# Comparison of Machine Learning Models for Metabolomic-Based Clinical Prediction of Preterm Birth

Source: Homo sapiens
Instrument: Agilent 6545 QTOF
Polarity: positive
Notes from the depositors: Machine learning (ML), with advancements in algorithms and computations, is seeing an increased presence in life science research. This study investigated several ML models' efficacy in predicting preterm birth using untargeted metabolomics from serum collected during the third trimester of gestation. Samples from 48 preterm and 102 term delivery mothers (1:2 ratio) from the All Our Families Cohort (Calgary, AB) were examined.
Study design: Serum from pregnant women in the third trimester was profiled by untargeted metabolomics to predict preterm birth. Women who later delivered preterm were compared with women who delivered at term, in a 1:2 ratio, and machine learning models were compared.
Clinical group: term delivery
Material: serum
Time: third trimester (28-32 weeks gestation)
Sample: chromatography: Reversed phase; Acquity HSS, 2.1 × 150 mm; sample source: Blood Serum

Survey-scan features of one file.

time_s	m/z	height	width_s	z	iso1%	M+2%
645	327.249	1.7e3	17	-	-	-
645	508.374	1.3e3	6	1	30	-
645	371.275	1.3e3	15	-	-	-
645	69.994	5.2e3	115	-	-	-
645	883.593	1.0e3	11	1	48	-
646	450.814	3.3e3	13	2	54	-
646	331.187	4.1e3	4	1	17	-
646	453.793	2.4e3	12	2	35	-
647	665.425	2.0e3	13	1	32	-
648	313.142	8.6e2	3	-	-	-
648	149.023	8.7e2	4	-	-	-
648	91.054	7.2e2	4	-	-	-
648	567.348	4.6e3	5	1	27	-
648	665.926	1.5e3	11	2	44	-
648	465.244	8.6e2	5	1	39	-
649	662.947	1.5e3	14	1	32	-
649	281.171	1.3e3	4	-	-	-
649	548.853	2.8e3	12	-	-	-
650	545.874	3.8e3	13	2	62	-
650	663.449	1.2e3	13	-	-	-
650	548.352	5.2e3	12	-	-	-
652	409.197	2.6e3	4	1	23	-
652	549.355	8.8e2	13	-	-	-
652	543.396	7.1e2	15	-	-	-
652	514.653	7.6e2	11	3	76	-
653	431.278	3.4e3	12	2	47	-
653	649.448	1.9e3	10	-	-	-
653	641.435	1.3e3	13	-	-	-
653	291.228	5.1e3	4	-	-	-
653	379.186	5.0e3	3	1	20	-
653	428.800	2.0e3	12	2	46	-
654	643.412	2.6e3	12	2	59	-
654	611.374	1.0e3	8	-	-	-
655	640.934	1.9e3	13	1	27	-
655	839.568	1.3e3	10	-	-	-
655	331.187	3.1e3	3	1	20	-
655	567.348	2.5e3	3	-	-	-
655	292.232	8.7e2	4	-	-	-
655	695.396	3.9e3	3	1	33	-
655	490.335	2.1e3	3	1	29	-
